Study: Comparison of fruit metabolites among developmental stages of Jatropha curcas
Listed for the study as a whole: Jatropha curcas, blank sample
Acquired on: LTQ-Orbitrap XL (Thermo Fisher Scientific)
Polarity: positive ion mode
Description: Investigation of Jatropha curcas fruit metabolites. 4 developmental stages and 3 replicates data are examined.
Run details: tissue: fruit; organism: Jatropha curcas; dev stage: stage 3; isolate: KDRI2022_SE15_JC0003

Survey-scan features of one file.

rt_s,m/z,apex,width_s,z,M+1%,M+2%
749,171.028,2.0e5,7,-,-,-
751,449.069,2.5e5,9,1,15,-
751,367.081,9.4e4,9,-,-,-
751,431.058,9.0e4,9,-,-,-
751,355.030,7.1e4,30,-,-,-
751,235.081,6.6e4,11,-,-,-
751,348.176,5.9e4,7,-,-,-
751,230.642,4.7e4,8,-,-,-
751,384.432,3.8e4,11,-,-,-
753,357.039,3.3e5,29,-,-,-
753,976.452,1.7e5,29,2,99,-
753,207.033,5.0e4,11,-,-,-
753,442.087,4.9e4,13,-,-,-
753,328.160,4.4e4,9,-,-,-
753,153.018,4.2e4,25,-,-,-
753,254.102,3.9e4,9,-,-,-
755,352.055,3.2e5,25,-,-,-
755,684.129,2.9e5,21,1,32,-
755,526.078,1.8e5,21,2,32,-
755,519.092,1.3e5,21,-,-,-
755,344.066,1.0e5,25,2,34,-
755,350.097,5.5e4,17,-,-,-
755,417.097,5.4e4,31,-,-,-
755,261.144,5.2e4,11,-,-,-
755,352.117,4.1e4,25,-,-,-
755,360.543,4.1e4,23,-,-,-
755,349.071,4.1e4,23,-,-,-
757,859.136,1.4e5,21,1,34,-
757,692.115,1.3e5,21,2,53,-
757,203.139,1.0e5,10,-,-,-
757,547.067,7.4e4,21,-,-,-
757,186.076,6.5e4,21,-,-,-
757,464.176,3.9e4,11,-,-,-
757,942.359,3.9e4,23,-,-,-
758,688.141,2.2e5,19,1,25,-
758,858.153,1.1e5,17,2,75,-
758,1191.210,5.3e4,17,-,-,-
758,350.119,5.2e4,19,-,-,-
758,1182.744,4.5e4,16,2,107,-
758,364.124,4.4e4,17,-,-,-
760,127.039,4.3e5,15,-,-,-
760,518.092,3.1e5,21,2,40,-
760,1021.189,2.3e5,19,1,43,16
760,1014.257,2.0e5,17,1,34,15
760,850.167,1.8e5,21,2,70,-
760,1346.332,1.0e5,17,1,53,29
760,446.151,1.0e5,15,-,-,-
760,1016.204,8.3e4,17,2,91,-
760,676.140,7.7e4,21,2,76,-
760,1142.991,6.8e4,23,2,79,-
760,333.092,6.2e4,16,-,-,-
760,1024.191,5.3e4,17,2,109,-
762,152.057,2.5e5,10,-,-,-
762,703.112,2.4e5,19,1,27,-
762,684.631,1.9e5,21,-,-,-
762,616.173,1.5e5,12,1,20,-
762,1353.263,1.3e5,17,1,49,-
762,941.355,1.1e5,25,-,-,-
762,510.103,9.4e4,21,2,43,-
762,690.117,7.8e4,25,-,-,-
762,778.226,6.8e4,10,-,-,-
762,842.178,6.6e4,19,1,56,-
762,372.041,6.1e4,23,-,-,-
762,948.248,5.1e4,10,1,39,-
762,333.072,5.0e4,21,-,-,-
762,285.096,4.4e4,6,-,-,-
762,1008.215,4.0e4,16,-,-,-
764,378.139,3.6e5,17,1,20,-
764,811.271,3.4e5,12,1,29,7
764,512.161,2.9e5,14,1,20,-
764,503.103,2.5e5,16,1,17,-
764,819.240,2.1e5,14,1,36,-
764,657.187,2.0e5,14,1,35,-
764,973.324,1.7e5,10,1,34,-
764,981.293,1.5e5,6,1,46,-
764,844.235,1.3e5,14,1,39,-
764,189.123,1.2e5,10,-,-,-
764,477.124,1.2e5,16,1,23,-
764,827.209,1.2e5,14,-,-,-
764,1006.288,1.2e5,14,1,52,-
764,352.557,9.6e4,25,2,25,-
764,289.092,9.0e4,17,-,-,-
764,385.170,8.6e4,12,-,-,-
764,674.214,8.4e4,12,-,-,-
764,989.262,6.8e4,10,1,64,-
764,1329.306,6.2e4,12,1,54,-
764,1143.345,6.1e4,8,-,-,-
764,343.123,5.4e4,16,-,-,-
764,1168.341,5.1e4,10,-,-,-
764,521.197,4.9e4,8,-,-,-
764,505.176,4.8e4,14,-,-,-
764,351.092,4.5e4,12,-,-,-
766,376.124,1.5e5,21,-,-,-
766,697.083,8.8e4,21,1,25,-
766,258.145,7.3e4,10,-,-,-
768,127.039,4.2e5,12,-,-,-
768,618.166,3.5e5,8,-,-,-
768,371.037,3.3e5,27,-,-,-
768,689.114,2.4e5,21,-,-,-
768,200.128,2.4e5,16,1,9,-
